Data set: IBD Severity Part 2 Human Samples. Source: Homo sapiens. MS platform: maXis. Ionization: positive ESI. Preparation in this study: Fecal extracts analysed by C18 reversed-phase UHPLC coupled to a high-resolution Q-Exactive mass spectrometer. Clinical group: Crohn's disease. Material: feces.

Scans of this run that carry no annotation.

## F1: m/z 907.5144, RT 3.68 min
339.121; 74 | 469.249; 53 | 513.572; 61 | 812.744; 57 | 903.407; 70 | 907.508; 999

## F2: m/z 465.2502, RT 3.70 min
149.011; 35 | 180.101; 43 | 187.105; 42 | 192.047; 35 | 210.111; 80 | 217.120; 43 | 236.111; 58 | 294.138; 55 | 317.164; 48 | 343.158; 48 | 349.175; 41 | 379.152; 39 | 447.229; 53 | 462.186; 38 | 462.242; 77 | 462.743; 75 | 463.240; 79 | 465.248; 999

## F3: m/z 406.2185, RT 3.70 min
133.088; 75 | 163.075; 93 | 180.099; 76 | 181.094; 68 | 279.133; 54 | 281.141; 61 | 330.111; 71 | 345.169; 53 | 355.263; 54 | 379.145; 54 | 406.216; 999

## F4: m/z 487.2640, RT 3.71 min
140.066; 13 | 156.074; 32 | 180.101; 32 | 210.111; 15 | 393.212; 16 | 401.208; 15 | 438.293; 25 | 440.308; 15 | 466.304; 14 | 467.298; 19 | 484.253; 98 | 484.301; 251 | 484.758; 79 | 485.256; 25 | 485.304; 134 | 485.353; 19 | 485.762; 28 | 487.263; 999

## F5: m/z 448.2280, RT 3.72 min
126.092; 36 | 145.132; 106 | 166.088; 40 | 180.101; 159 | 195.055; 48 | 195.153; 34 | 197.107; 36 | 222.108; 41 | 278.036; 41 | 305.192; 42 | 321.142; 151 | 343.137; 60 | 361.143; 35 | 379.153; 88 | 419.107; 40 | 445.217; 96 | 446.226; 149 | 448.226; 999

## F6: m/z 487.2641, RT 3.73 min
110.072; 27 | 136.073; 18 | 156.076; 59 | 180.101; 28 | 263.143; 19 | 291.172; 16 | 349.186; 15 | 368.053; 14 | 423.287; 15 | 438.303; 76 | 439.294; 35 | 484.217; 26 | 484.256; 78 | 484.303; 503 | 484.753; 57 | 485.304; 272 | 485.759; 14 | 487.262; 999

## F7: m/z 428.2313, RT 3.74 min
84.080; 58 | 89.059; 45 | 153.086; 39 | 180.102; 55 | 245.186; 40 | 249.184; 37 | 286.098; 35 | 301.121; 55 | 302.136; 59 | 316.135; 37 | 425.220; 111 | 428.231; 999

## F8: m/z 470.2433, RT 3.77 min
72.080; 52 | 86.094; 48 | 110.071; 43 | 156.078; 45 | 194.114; 44 | 276.124; 54 | 288.198; 41 | 297.091; 49 | 330.091; 42 | 335.028; 44 | 378.956; 42 | 404.714; 42 | 433.063; 40 | 468.308; 89 | 470.242; 999

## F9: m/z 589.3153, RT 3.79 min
86.094; 51 | 133.085; 40 | 180.105; 91 | 199.092; 44 | 217.107; 51 | 301.112; 51 | 303.174; 35 | 305.183; 46 | 343.159; 35 | 499.135; 35 | 586.262; 35 | 586.308; 111 | 586.657; 42 | 586.804; 142 | 587.238; 63 | 587.311; 212 | 587.803; 60 | 589.311; 999

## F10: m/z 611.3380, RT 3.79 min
99.081; 52 | 180.098; 54 | 343.160; 101 | 361.181; 64 | 443.173; 62 | 470.272; 127 | 471.262; 82 | 542.680; 53 | 609.333; 270 | 611.343; 999

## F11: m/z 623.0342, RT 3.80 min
331.952; 69 | 351.963; 52 | 353.956; 40 | 373.967; 37 | 393.971; 119 | 413.975; 76 | 415.971; 117 | 455.986; 146 | 457.985; 60 | 475.993; 182 | 477.989; 287 | 540.004; 743 | 541.007; 90 | 558.015; 245 | 623.032; 999

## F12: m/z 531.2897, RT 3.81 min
239.083; 27 | 429.684; 16 | 438.781; 16 | 449.251; 16 | 473.225; 22 | 528.283; 58 | 528.782; 51 | 529.294; 17 | 531.288; 999

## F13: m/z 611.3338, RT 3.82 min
87.042; 39 | 89.058; 35 | 287.145; 38 | 305.166; 37 | 463.255; 30 | 547.696; 29 | 556.200; 30 | 571.473; 36 | 608.320; 233 | 608.813; 75 | 609.324; 174 | 609.820; 35 | 611.328; 999

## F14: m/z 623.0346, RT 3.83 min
289.942; 35 | 290.927; 49 | 331.952; 66 | 351.961; 43 | 393.971; 185 | 413.977; 90 | 415.971; 103 | 455.986; 130 | 457.981; 59 | 475.993; 127 | 477.989; 295 | 540.006; 748 | 541.011; 104 | 558.016; 267 | 623.032; 999

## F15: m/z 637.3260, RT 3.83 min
330.154; 20 | 343.166; 410 | 344.172; 999 | 345.175; 275 | 346.175; 20 | 468.248; 43 | 469.258; 222 | 470.257; 73 | 512.238; 158 | 513.249; 41 | 633.845; 24 | 634.334; 21 | 634.843; 21 | 637.322; 467

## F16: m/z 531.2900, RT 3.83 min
239.094; 35 | 253.134; 43 | 305.046; 36 | 321.160; 38 | 337.129; 38 | 355.144; 36 | 378.141; 40 | 424.838; 36 | 430.878; 41 | 461.120; 45 | 510.280; 60 | 511.282; 85 | 528.288; 128 | 528.786; 51 | 531.288; 999

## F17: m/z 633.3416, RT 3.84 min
133.083; 78 | 177.110; 92 | 180.100; 77 | 199.092; 76 | 344.171; 578 | 345.179; 59 | 424.132; 61 | 468.254; 115 | 469.256; 602 | 470.264; 76 | 510.224; 81 | 511.891; 61 | 512.242; 309 | 622.369; 64 | 630.327; 111 | 631.269; 65 | 631.323; 68 | 633.341; 999

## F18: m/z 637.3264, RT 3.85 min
343.165; 381 | 344.172; 999 | 345.175; 213 | 346.177; 47 | 468.257; 27 | 469.257; 195 | 470.260; 72 | 510.214; 28 | 512.238; 161 | 513.236; 37 | 633.844; 58 | 634.340; 88 | 634.846; 73 | 637.325; 414

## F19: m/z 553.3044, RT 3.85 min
133.077; 21 | 137.066; 25 | 166.058; 24 | 180.098; 35 | 246.093; 21 | 288.915; 41 | 390.990; 25 | 457.192; 20 | 532.262; 21 | 533.270; 27 | 550.286; 123 | 550.793; 30 | 551.215; 20 | 551.293; 38 | 553.301; 999

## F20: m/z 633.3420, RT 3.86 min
89.061; 48 | 133.083; 31 | 292.124; 31 | 343.166; 39 | 344.169; 118 | 408.188; 38 | 469.252; 98 | 470.226; 33 | 470.263; 32 | 510.232; 60 | 512.238; 78 | 539.487; 29 | 619.213; 40 | 630.330; 186 | 630.829; 120 | 631.333; 152 | 631.841; 62 | 633.337; 999

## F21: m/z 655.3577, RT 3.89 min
89.058; 32 | 133.084; 84 | 177.115; 37 | 180.103; 46 | 298.112; 30 | 331.176; 35 | 509.091; 32 | 523.826; 31 | 525.292; 61 | 652.343; 143 | 652.847; 68 | 653.284; 46 | 653.340; 65 | 653.388; 33 | 655.352; 999

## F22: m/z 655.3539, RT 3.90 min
87.043; 26 | 130.066; 22 | 133.084; 66 | 177.113; 21 | 305.194; 25 | 331.169; 38 | 393.199; 28 | 455.746; 21 | 481.274; 26 | 642.404; 26 | 642.712; 21 | 652.345; 103 | 652.840; 119 | 653.300; 59 | 653.348; 62 | 653.847; 44 | 655.352; 999

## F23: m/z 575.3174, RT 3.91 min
72.080; 53 | 127.092; 50 | 153.052; 51 | 181.107; 47 | 186.120; 57 | 229.154; 64 | 326.073; 46 | 437.237; 66 | 473.215; 45 | 500.272; 50 | 537.905; 46 | 572.295; 46 | 573.306; 92 | 575.316; 999

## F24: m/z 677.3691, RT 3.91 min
89.060; 119 | 133.084; 82 | 177.111; 113 | 212.109; 68 | 261.127; 57 | 311.080; 176 | 331.170; 81 | 334.134; 79 | 361.132; 64 | 433.191; 60 | 473.258; 58 | 514.597; 61 | 574.172; 65 | 674.351; 171 | 674.863; 85 | 675.212; 65 | 675.340; 150 | 677.362; 999

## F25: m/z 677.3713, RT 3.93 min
89.057; 109 | 133.084; 134 | 177.111; 57 | 378.149; 38 | 515.029; 42 | 548.720; 43 | 550.273; 46 | 551.128; 44 | 554.921; 37 | 674.355; 304 | 674.856; 147 | 675.350; 63 | 677.365; 999

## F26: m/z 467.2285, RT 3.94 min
83.083; 43 | 110.068; 76 | 120.078; 30 | 126.090; 67 | 156.076; 113 | 160.074; 54 | 166.085; 92 | 178.083; 54 | 180.103; 63 | 189.112; 31 | 194.082; 34 | 241.170; 28 | 285.159; 78 | 339.171; 32 | 343.162; 33 | 344.172; 99 | 345.180; 999 | 346.187; 81

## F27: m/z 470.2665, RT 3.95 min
83.085; 59 | 110.070; 39 | 126.091; 56 | 156.075; 49 | 166.085; 90 | 178.085; 36 | 180.102; 52 | 272.152; 27 | 285.161; 69 | 344.172; 72 | 345.180; 999 | 346.183; 200 | 347.186; 41 | 468.306; 25 | 470.266; 368

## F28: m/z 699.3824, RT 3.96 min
133.082; 34 | 305.162; 36 | 322.195; 41 | 398.207; 27 | 591.653; 28 | 644.010; 38 | 688.666; 28 | 688.839; 29 | 688.883; 28 | 696.372; 107 | 696.878; 84 | 697.326; 40 | 699.377; 999

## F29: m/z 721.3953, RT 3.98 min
129.055; 72 | 133.084; 49 | 321.182; 74 | 343.168; 77 | 420.235; 73 | 718.382; 145 | 718.885; 94 | 719.381; 63 | 719.796; 72 | 721.389; 999

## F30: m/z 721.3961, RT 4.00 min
133.086; 52 | 178.113; 56 | 215.118; 36 | 265.160; 61 | 287.149; 39 | 305.161; 53 | 393.222; 46 | 419.224; 37 | 692.369; 39 | 718.341; 39 | 718.390; 169 | 718.880; 107 | 719.398; 61 | 721.394; 999

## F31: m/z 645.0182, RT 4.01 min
291.171; 350 | 377.173; 373 | 432.769; 367 | 435.199; 350 | 485.252; 597 | 495.248; 408 | 500.239; 494 | 577.136; 350 | 622.044; 385 | 625.324; 735 | 627.341; 396 | 641.351; 907 | 641.847; 839 | 642.297; 367 | 643.327; 660 | 645.018; 999

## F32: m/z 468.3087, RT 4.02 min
95.061; 79 | 110.069; 999 | 111.074; 49 | 120.079; 52 | 126.088; 111 | 155.104; 51 | 156.076; 525 | 166.084; 46 | 173.119; 56 | 180.105; 94 | 190.077; 50 | 274.899; 47 | 345.181; 183 | 346.182; 47 | 422.301; 322 | 423.297; 94 | 424.316; 64 | 468.307; 610

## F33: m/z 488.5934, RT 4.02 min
89.062; 31 | 142.939; 29 | 178.117; 33 | 180.104; 94 | 261.122; 29 | 303.168; 30 | 345.142; 412 | 346.142; 134 | 410.206; 28 | 436.168; 29 | 467.335; 28 | 470.231; 29 | 471.246; 29 | 472.247; 37 | 474.357; 999 | 475.364; 111 | 485.350; 32 | 486.320; 40

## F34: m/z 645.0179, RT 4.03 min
163.076; 376 | 180.098; 384 | 293.180; 346 | 303.174; 320 | 348.167; 406 | 416.242; 312 | 433.191; 243 | 484.241; 440 | 485.252; 252 | 502.260; 670 | 523.918; 273 | 550.891; 265 | 600.305; 265 | 609.331; 354 | 627.335; 401 | 642.303; 286 | 645.023; 999

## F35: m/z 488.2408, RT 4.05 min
83.083; 89 | 95.058; 92 | 110.062; 74 | 124.115; 63 | 128.069; 87 | 138.052; 67 | 161.097; 71 | 168.066; 83 | 180.100; 179 | 181.105; 85 | 194.119; 68 | 272.120; 68 | 345.143; 711 | 346.137; 147 | 347.131; 78 | 445.265; 75 | 474.358; 999 | 475.365; 75

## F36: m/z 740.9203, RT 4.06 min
133.084; 989 | 195.123; 384 | 463.248; 320 | 581.234; 428 | 599.236; 468 | 609.315; 384 | 644.013; 344 | 699.315; 290 | 737.279; 290 | 739.303; 999 | 739.354; 354

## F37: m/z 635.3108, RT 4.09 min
127.094; 43 | 229.145; 45 | 343.126; 235 | 362.136; 39 | 374.914; 36 | 398.086; 37 | 429.173; 41 | 510.222; 999 | 511.226; 283 | 512.228; 53 | 580.303; 43 | 635.304; 576

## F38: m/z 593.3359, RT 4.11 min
166.084; 36 | 180.101; 35 | 343.164; 527 | 344.171; 999 | 345.177; 632 | 346.181; 91 | 466.227; 34 | 468.249; 731 | 469.253; 347 | 470.264; 279 | 471.265; 86 | 591.315; 45 | 593.334; 763

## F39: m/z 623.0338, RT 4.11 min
301.154; 56 | 331.952; 56 | 343.164; 47 | 344.171; 147 | 393.972; 105 | 413.975; 52 | 415.975; 81 | 455.987; 79 | 468.249; 622 | 469.253; 125 | 475.995; 132 | 477.988; 198 | 540.006; 679 | 541.007; 47 | 558.018; 195 | 593.334; 460 | 594.335; 99 | 623.031; 999

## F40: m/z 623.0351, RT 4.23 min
309.950; 51 | 344.171; 121 | 351.956; 47 | 393.970; 189 | 413.976; 112 | 415.971; 103 | 455.987; 130 | 457.981; 63 | 468.249; 496 | 469.251; 116 | 475.993; 148 | 477.989; 287 | 540.007; 837 | 541.008; 74 | 558.017; 275 | 593.331; 302 | 594.339; 106 | 623.032; 999

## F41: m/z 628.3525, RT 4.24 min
126.089; 35 | 180.104; 42 | 289.151; 59 | 301.153; 100 | 303.168; 68 | 329.154; 83 | 343.164; 103 | 344.173; 426 | 345.174; 126 | 377.169; 69 | 466.224; 53 | 468.249; 999 | 469.251; 326 | 470.254; 65 | 502.250; 62 | 593.334; 867 | 594.339; 361 | 595.336; 64

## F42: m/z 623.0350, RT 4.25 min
289.942; 55 | 331.952; 61 | 343.164; 51 | 344.172; 110 | 393.971; 148 | 413.975; 69 | 415.975; 93 | 455.990; 125 | 468.249; 330 | 469.252; 69 | 475.995; 151 | 477.990; 294 | 540.005; 848 | 541.004; 82 | 558.017; 255 | 593.333; 264 | 594.339; 68 | 623.033; 999

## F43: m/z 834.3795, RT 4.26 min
155.068; 50 | 180.101; 999 | 181.102; 161 | 305.184; 230 | 488.839; 37 | 530.195; 329 | 531.200; 101 | 532.196; 55 | 548.217; 43 | 706.699; 37

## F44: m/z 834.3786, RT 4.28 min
141.054; 21 | 155.068; 26 | 180.100; 999 | 181.102; 131 | 182.107; 30 | 305.186; 407 | 306.187; 81 | 530.195; 230 | 531.201; 102 | 532.205; 27 | 832.126; 23 | 832.356; 21

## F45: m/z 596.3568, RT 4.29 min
86.095; 76 | 150.086; 60 | 166.086; 77 | 180.099; 159 | 299.170; 139 | 300.181; 102 | 301.184; 85 | 302.199; 59 | 329.143; 71 | 344.170; 149 | 345.178; 432 | 346.187; 87 | 347.188; 84 | 463.184; 67 | 470.263; 999 | 471.267; 113 | 472.243; 64 | 596.352; 214

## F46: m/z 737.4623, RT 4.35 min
275.173; 48 | 277.136; 39 | 406.109; 40 | 445.281; 45 | 553.191; 43 | 590.893; 38 | 609.373; 39 | 611.297; 84 | 690.393; 52 | 699.326; 42 | 734.362; 90 | 737.458; 999

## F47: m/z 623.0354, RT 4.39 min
289.942; 40 | 331.954; 73 | 351.960; 49 | 373.960; 41 | 393.970; 144 | 395.967; 40 | 413.978; 96 | 415.972; 126 | 455.988; 149 | 457.982; 55 | 475.992; 185 | 477.988; 321 | 478.987; 42 | 540.005; 941 | 541.008; 97 | 558.017; 248 | 623.031; 999

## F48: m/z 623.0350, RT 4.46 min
331.953; 84 | 351.961; 58 | 353.955; 67 | 393.971; 176 | 395.966; 43 | 413.978; 103 | 415.973; 108 | 455.987; 173 | 457.982; 46 | 475.992; 143 | 477.989; 302 | 478.990; 60 | 540.005; 869 | 541.005; 93 | 558.017; 264 | 559.016; 57 | 623.031; 999

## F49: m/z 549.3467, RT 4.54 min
122.095; 24 | 124.076; 27 | 136.112; 24 | 142.936; 35 | 180.100; 50 | 257.166; 38 | 300.182; 101 | 301.189; 901 | 302.191; 127 | 303.170; 26 | 424.258; 955 | 425.263; 410 | 426.274; 999 | 427.278; 248 | 428.277; 28 | 466.239; 27 | 547.368; 43 | 549.343; 923

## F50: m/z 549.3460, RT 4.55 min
122.095; 22 | 126.090; 73 | 136.113; 31 | 166.086; 33 | 180.101; 27 | 245.165; 24 | 257.163; 21 | 283.179; 27 | 299.175; 211 | 300.182; 365 | 301.191; 999 | 302.192; 181 | 424.259; 927 | 425.263; 270 | 426.273; 732 | 427.276; 226 | 428.282; 30 | 549.343; 658

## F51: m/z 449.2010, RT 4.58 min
82.065; 35 | 91.054; 35 | 110.070; 79 | 117.072; 47 | 135.078; 28 | 145.129; 33 | 182.095; 149 | 195.116; 40 | 207.067; 77 | 210.091; 115 | 238.123; 999 | 239.126; 130 | 386.282; 31 | 404.288; 150 | 406.310; 55 | 429.324; 37 | 447.269; 42 | 449.197; 54

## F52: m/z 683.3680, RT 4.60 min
178.084; 72 | 180.097; 62 | 194.117; 438 | 204.102; 251 | 220.094; 76 | 266.102; 999 | 267.106; 275 | 293.187; 120 | 303.171; 513 | 304.174; 73 | 319.202; 274 | 329.186; 62 | 347.156; 55 | 391.182; 200 | 577.002; 56 | 595.356; 78 | 649.341; 60 | 680.354; 86

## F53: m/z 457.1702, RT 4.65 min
91.053; 54 | 103.051; 68 | 117.067; 76 | 167.085; 164 | 181.101; 83 | 182.097; 215 | 183.098; 73 | 193.103; 58 | 195.120; 47 | 210.090; 155 | 211.111; 319 | 212.114; 69 | 220.110; 35 | 222.102; 36 | 238.122; 999 | 239.126; 122 | 268.132; 349 | 269.136; 59

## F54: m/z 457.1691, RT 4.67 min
103.052; 81 | 117.066; 121 | 160.074; 80 | 167.083; 49 | 173.130; 58 | 181.100; 95 | 182.095; 259 | 190.041; 46 | 210.089; 194 | 211.109; 348 | 212.115; 71 | 213.115; 42 | 222.104; 55 | 224.082; 61 | 238.121; 999 | 239.126; 295 | 268.130; 435 | 269.135; 138

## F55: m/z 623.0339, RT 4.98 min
269.936; 36 | 274.927; 39 | 289.947; 42 | 331.956; 72 | 351.959; 72 | 393.970; 158 | 413.978; 88 | 415.972; 100 | 455.986; 162 | 475.993; 130 | 477.988; 341 | 478.982; 37 | 540.005; 855 | 541.007; 99 | 558.016; 214 | 559.024; 57 | 623.033; 999

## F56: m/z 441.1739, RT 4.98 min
91.053; 38 | 117.068; 84 | 195.116; 24 | 196.111; 349 | 197.116; 47 | 224.105; 38 | 252.137; 999 | 253.141; 195

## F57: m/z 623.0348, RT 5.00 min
133.085; 49 | 290.926; 41 | 291.937; 41 | 331.950; 102 | 333.950; 68 | 351.959; 76 | 393.970; 170 | 395.964; 53 | 413.975; 102 | 415.971; 86 | 455.987; 150 | 475.994; 181 | 477.987; 278 | 478.981; 56 | 540.006; 931 | 541.007; 128 | 558.016; 321 | 623.031; 999

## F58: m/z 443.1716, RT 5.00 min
91.053; 37 | 117.071; 53 | 195.119; 22 | 196.110; 425 | 197.113; 44 | 224.105; 60 | 252.137; 999 | 253.140; 191 | 254.143; 29 | 423.358; 35 | 441.373; 67

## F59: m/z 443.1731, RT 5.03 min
92.056; 60 | 95.084; 52 | 159.118; 65 | 196.110; 373 | 197.114; 52 | 224.108; 197 | 252.137; 999 | 253.140; 136 | 284.772; 51 | 341.835; 54 | 353.185; 48 | 368.426; 48 | 386.899; 48 | 441.363; 104

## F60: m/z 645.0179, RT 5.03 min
89.058; 474 | 124.078; 327 | 133.083; 307 | 155.101; 498 | 177.110; 247 | 180.102; 999 | 181.108; 251 | 305.186; 422 | 323.849; 303 | 347.001; 243 | 517.716; 231 | 518.255; 267 | 596.141; 267 | 601.572; 235 | 605.152; 231 | 643.269; 334 | 643.326; 279 | 645.012; 764
